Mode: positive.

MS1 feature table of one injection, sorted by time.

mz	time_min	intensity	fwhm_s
383.165	3.16	5.4e3	2
558.645	3.16	5.1e3	2
694.017	3.16	5.0e3	3
394.196	3.17	8.4e3	3
529.921	3.17	6.9e3	2
667.010	3.17	6.6e3	2
665.340	3.17	4.9e3	2
800.204	3.17	4.8e3	3
667.175	3.17	4.7e3	3
535.623	3.17	7.4e3	2
615.003	3.17	5.5e3	2
565.296	3.17	4.9e3	2
674.952	3.18	1.0e4	2
674.753	3.18	7.9e3	2
675.148	3.18	7.9e3	2
540.630	3.18	5.3e3	2
600.320	3.19	1.9e4	2
581.323	3.20	1.6e4	2
665.331	3.20	5.5e3	2
199.188	3.20	4.8e3	180
534.547	3.21	2.2e4	2
534.794	3.21	1.9e4	2
458.208	3.21	7.2e3	2
535.295	3.21	4.9e3	2
682.857	3.21	2.0e4	2
682.604	3.21	1.4e4	2
534.301	3.21	1.2e4	2
712.389	3.21	9.4e3	3
546.285	3.21	8.6e3	2
681.349	3.21	8.1e3	3
546.890	3.21	7.1e3	2
658.086	3.21	6.9e3	2
657.837	3.21	5.9e3	2
231.907	3.21	5.8e3	10
546.486	3.22	1.3e4	2
789.469	3.22	9.6e3	2
546.687	3.22	8.8e3	3
414.211	3.22	5.3e3	2
446.225	3.22	5.2e3	2
585.015	3.22	5.2e3	3
692.344	3.22	5.0e3	3
601.519	3.22	1.1e4	2
601.720	3.22	1.0e4	2
601.319	3.22	9.3e3	3
582.641	3.22	8.9e3	2
751.641	3.22	5.9e3	2
871.954	3.22	5.7e3	2
445.969	3.22	5.1e3	2
582.102	3.22	4.9e3	2
601.921	3.23	6.5e3	2
689.903	3.23	1.5e4	2
717.858	3.23	1.1e4	2
576.326	3.23	1.0e4	2
584.319	3.23	9.3e3	2
576.573	3.23	6.9e3	2
646.326	3.23	6.7e3	3
376.221	3.23	5.4e3	3
431.708	3.24	2.3e4	2
576.079	3.24	6.7e3	3
602.815	3.24	6.5e3	2
482.238	3.24	6.2e3	2
394.195	3.24	6.1e3	1
177.951	3.24	5.2e3	9
626.835	3.24	6.5e3	2
481.980	3.24	5.8e3	2
645.594	3.25	2.0e4	2
645.344	3.25	1.6e4	2
860.454	3.25	1.0e4	2
646.100	3.25	7.3e3	3
627.085	3.25	5.6e3	2
655.334	3.25	5.6e3	2
524.272	3.25	4.6e3	2
579.966	3.25	1.1e4	3
696.364	3.25	8.8e3	3
545.554	3.25	7.5e3	3
545.303	3.25	7.3e3	1
655.087	3.25	6.9e3	2
860.797	3.25	6.6e3	2
239.966	3.25	6.4e3	9
727.070	3.25	6.3e3	2
869.701	3.25	5.7e3	3
869.445	3.25	5.3e3	2
237.002	3.25	4.9e3	3
695.762	3.26	2.2e4	2
695.960	3.26	2.1e4	2
633.338	3.26	1.6e4	2
696.160	3.26	1.4e4	2
641.324	3.26	1.3e4	2
695.557	3.26	1.2e4	3
579.973	3.26	1.2e4	2
579.799	3.26	7.1e3	2
703.561	3.26	4.8e3	2
563.806	3.26	4.7e3	2
259.203	3.26	2.1e4	2
427.884	3.26	1.6e4	2
623.361	3.26	7.8e3	2
682.343	3.26	7.1e3	3
654.345	3.26	5.2e3	2
579.809	3.26	5.0e3	2
203.063	3.27	8.9e3	4
903.960	3.27	5.9e3	2
529.272	3.28	1.3e4	2
738.382	3.28	6.5e3	2
641.815	3.28	1.7e4	3
553.782	3.28	1.6e4	3
553.531	3.28	1.2e4	3
631.341	3.28	9.9e3	3
737.707	3.28	8.4e3	3
554.282	3.28	4.7e3	3
440.863	3.29	1.0e4	2
631.087	3.29	8.0e3	2
717.712	3.30	3.0e4	2
677.327	3.30	1.6e4	2
725.039	3.30	5.7e3	3
548.528	3.30	5.4e3	2
464.535	3.30	5.3e3	2
534.287	3.30	5.2e3	3
538.791	3.30	3.0e4	2
538.538	3.30	2.5e4	2
548.278	3.30	1.0e4	2
778.203	3.30	7.7e3	2
778.003	3.30	7.5e3	2
678.356	3.30	6.6e3	2
730.363	3.30	6.5e3	2
648.675	3.30	6.3e3	2
688.700	3.30	5.2e3	3
648.841	3.30	4.9e3	3
731.026	3.30	4.8e3	2
584.821	3.31	2.4e4	2
584.568	3.31	1.6e4	2
406.653	3.31	1.1e4	2
585.321	3.31	6.8e3	2
779.080	3.31	5.8e3	2
819.048	3.31	1.8e4	4
744.681	3.31	1.6e4	3
910.049	3.31	1.2e4	4
909.940	3.31	1.0e4	4
645.996	3.31	6.7e3	2
910.276	3.31	6.4e3	4
711.871	3.31	6.2e3	4
732.846	3.31	5.4e3	2
732.581	3.31	5.3e3	3
976.776	3.31	5.0e3	2
575.987	3.32	1.9e4	2
819.150	3.32	1.7e4	4
744.867	3.32	1.5e4	4
712.022	3.32	8.4e3	2
556.981	3.32	8.2e3	2
819.249	3.32	1.3e4	3
909.829	3.32	1.1e4	4
905.919	3.32	7.8e3	2
770.884	3.32	6.7e3	1
662.743	3.32	5.4e3	2
662.948	3.32	5.2e3	2
819.557	3.32	4.8e3	4
574.307	3.33	1.8e4	2
574.058	3.33	1.7e4	2
886.960	3.33	1.3e4	2
453.724	3.33	1.2e4	2
604.293	3.33	1.2e4	2
453.471	3.33	1.1e4	2
185.115	3.33	1.1e4	3
772.697	3.33	1.0e4	5
712.215	3.33	8.5e3	2
604.961	3.33	7.1e3	2
781.409	3.33	7.1e3	2
494.766	3.33	6.3e3	2
765.071	3.33	6.2e3	2
942.409	3.33	5.1e3	3
910.387	3.33	5.0e3	4
552.549	3.33	4.8e3	2
665.023	3.33	3.2e4	2
939.739	3.33	2.8e4	5
499.019	3.33	1.9e4	2
726.861	3.33	1.5e4	2
917.457	3.33	9.8e3	2
944.291	3.33	7.6e3	4
848.269	3.33	7.5e3	2
624.624	3.33	6.6e3	2
713.954	3.33	6.1e3	4
494.520	3.33	6.1e3	2
678.004	3.33	6.0e3	2
830.855	3.33	6.0e3	3
508.756	3.33	6.0e3	2
499.769	3.33	5.3e3	2
714.063	3.33	5.2e3	3
651.137	3.34	2.9e4	3
499.275	3.34	1.9e4	2
651.288	3.34	1.3e4	4
849.962	3.34	8.9e3	3
468.725	3.34	7.6e3	2
391.181	3.34	7.4e3	2
599.327	3.34	7.3e3	2
468.973	3.34	7.2e3	1
767.016	3.34	6.5e3	2
689.022	3.34	6.1e3	2
508.509	3.34	5.9e3	2
521.238	3.34	1.1e4	2
603.288	3.34	9.1e3	2
598.316	3.34	8.7e3	3
858.206	3.34	6.4e3	2
705.729	3.34	5.9e3	3
858.619	3.34	5.7e3	3
819.901	3.34	5.6e3	2
391.433	3.34	5.5e3	2
858.810	3.34	5.4e3	3
715.343	3.34	5.1e3	2
869.924	3.35	2.6e4	2
240.150	3.35	1.9e4	2
592.937	3.35	1.2e4	2
769.797	3.35	8.5e3	3
444.954	3.35	8.0e3	2
445.204	3.35	7.6e3	2
715.513	3.35	6.6e3	2
580.281	3.35	6.0e3	2
944.400	3.35	5.9e3	5
906.109	3.35	5.6e3	4
318.193	3.35	5.4e3	2
679.860	3.35	5.0e3	2
534.791	3.35	2.0e4	2
534.538	3.35	1.7e4	2
712.381	3.35	1.0e4	2
850.071	3.35	7.4e3	3
944.073	3.35	7.3e3	3
738.647	3.35	6.2e3	2
848.369	3.35	5.9e3	5
236.999	3.35	5.7e3	25
944.515	3.35	4.7e3	5
846.371	3.36	3.2e4	5
769.612	3.36	2.5e4	4
940.409	3.36	1.5e4	5
944.176	3.36	8.6e3	5
737.891	3.36	8.5e3	2
846.670	3.36	7.8e3	3
535.290	3.36	5.7e3	2
940.630	3.36	5.6e3	5
771.328	3.36	5.5e3	3
942.512	3.36	5.4e3	5
680.886	3.36	5.1e3	3
940.294	3.36	2.3e4	5
594.551	3.37	1.1e4	3
942.392	3.37	9.3e3	2
594.294	3.37	9.1e3	2
610.539	3.37	5.6e3	2
474.863	3.37	4.9e3	1
942.885	3.37	4.9e3	2
177.954	3.38	5.2e3	19
610.743	3.38	5.0e3	2
508.952	3.38	4.7e3	2
509.125	3.38	4.7e3	1
719.620	3.38	1.3e4	2
719.870	3.38	1.2e4	2
575.901	3.38	9.9e3	2
576.100	3.38	7.7e3	1
614.829	3.38	7.2e3	2
624.136	3.38	4.7e3	2
726.914	3.39	1.5e4	2
829.174	3.39	1.0e4	3
726.663	3.39	9.8e3	2
719.368	3.39	8.2e3	3
786.666	3.39	6.4e3	1
575.703	3.39	6.2e3	2
688.366	3.39	5.9e3	3
694.848	3.39	5.4e3	2
736.401	3.39	5.1e3	2
624.337	3.39	5.0e3	2
860.204	3.39	5.0e3	2
656.358	3.39	3.1e4	2
655.754	3.39	2.9e4	2
819.438	3.39	2.8e4	3
663.546	3.39	1.7e4	2
656.558	3.39	1.6e4	2
663.746	3.39	1.5e4	2
830.357	3.39	1.2e4	2
830.659	3.39	1.1e4	3
829.430	3.39	1.1e4	3
663.345	3.39	9.7e3	3
663.946	3.39	9.0e3	2
922.618	3.39	8.4e3	3
922.395	3.39	7.6e3	1
664.357	3.39	7.6e3	2
553.123	3.39	7.1e3	2
629.741	3.39	6.1e3	2
933.240	3.39	6.0e3	4
828.924	3.39	5.9e3	2
688.568	3.39	5.5e3	2
825.187	3.39	4.9e3	2
589.328	3.39	4.8e3	2
755.144	3.40	1.1e4	3
991.319	3.40	8.6e3	3
786.921	3.40	7.5e3	3
337.128	3.40	6.2e3	2
425.185	3.41	1.8e4	3
922.504	3.41	9.5e3	4
180.102	3.41	6.7e3	2
612.838	3.41	2.3e4	2
613.592	3.41	1.3e4	2
732.388	3.41	1.2e4	2
991.190	3.41	9.3e3	4
816.780	3.41	8.0e3	2
732.134	3.41	7.1e3	2
615.330	3.42	4.9e3	4
387.140	3.42	8.9e3	3
362.153	3.42	7.8e3	2
388.193	3.42	7.4e3	2
534.734	3.42	6.3e3	2
542.716	3.43	1.5e4	2
203.064	3.43	1.2e4	3
523.745	3.43	1.0e4	2
772.405	3.43	5.9e3	3
760.583	3.44	6.8e3	12
401.153	3.44	6.1e3	2
239.966	3.45	7.0e3	6
237.002	3.45	5.5e3	3
488.248	3.45	7.8e3	2
444.259	3.45	5.8e3	2
615.696	3.46	6.1e3	3
650.667	3.46	6.0e3	2
651.335	3.46	5.6e3	3
615.902	3.46	5.5e3	3
650.990	3.46	5.2e3	2
760.660	3.47	2.6e4	2
760.406	3.47	1.6e4	2
646.750	3.47	1.1e4	3
647.154	3.47	7.3e3	1
646.549	3.47	6.2e3	2
770.143	3.47	5.5e3	2
584.271	3.47	2.2e4	2
646.954	3.47	1.1e4	2
407.821	3.47	8.0e3	2
611.225	3.47	8.0e3	3
603.240	3.47	6.2e3	2
389.846	3.47	6.1e3	2
724.857	3.47	5.0e3	2
727.887	3.47	4.7e3	2
869.619	3.47	4.6e3	2
626.744	3.47	4.6e3	3
626.939	3.48	9.2e3	2
627.338	3.48	5.9e3	2
783.421	3.48	4.8e3	2
304.247	3.48	8.5e3	2
627.135	3.48	7.6e3	2
654.859	3.49	1.7e4	2
496.254	3.49	6.5e3	3
683.028	3.49	4.7e3	2
620.062	3.49	2.1e4	2
611.076	3.49	1.8e4	2
619.811	3.49	1.6e4	2
606.072	3.49	1.6e4	2
605.822	3.49	1.3e4	2
821.090	3.49	1.1e4	2
826.077	3.49	8.3e3	2
821.422	3.49	8.0e3	3
496.453	3.49	7.0e3	2
601.567	3.49	6.5e3	2
496.051	3.49	6.3e3	2
616.069	3.49	5.4e3	1
601.318	3.49	5.2e3	2
744.732	3.49	4.8e3	3
616.639	3.50	8.2e3	2
628.337	3.50	5.7e3	3
779.744	3.50	6.4e3	2
628.088	3.50	4.9e3	2
860.781	3.51	1.3e4	2
331.210	3.51	7.0e3	4
524.666	3.51	6.7e3	2
524.868	3.51	5.8e3	2
98.984	3.51	5.8e3	2
188.918	3.52	1.0e4	1
318.876	3.52	9.1e3	2
231.907	3.52	7.8e3	15
280.095	3.52	6.2e3	2
645.843	3.52	2.9e4	2
646.595	3.52	1.7e4	2
655.582	3.52	8.7e3	2
524.467	3.52	5.1e3	2
763.431	3.53	2.1e4	2
620.828	3.53	5.4e3	3
521.944	3.53	5.2e3	2
193.131	3.54	6.2e3	2
843.667	3.54	5.5e3	2
843.258	3.54	5.0e3	2
551.791	3.55	1.5e4	3
843.460	3.55	5.3e3	3
710.985	3.55	2.4e4	2
888.476	3.55	2.4e4	2
711.184	3.55	2.3e4	2
686.768	3.55	1.8e4	2
711.382	3.55	1.6e4	2
551.785	3.55	1.4e4	3
710.782	3.55	1.1e4	2
888.224	3.55	1.0e4	2
711.588	3.55	8.9e3	1
718.774	3.55	7.5e3	2
690.762	3.55	6.6e3	2
897.967	3.55	5.7e3	3
718.974	3.55	5.0e3	2
866.686	3.55	4.8e3	2
686.564	3.56	3.2e4	2
857.446	3.56	3.1e4	2
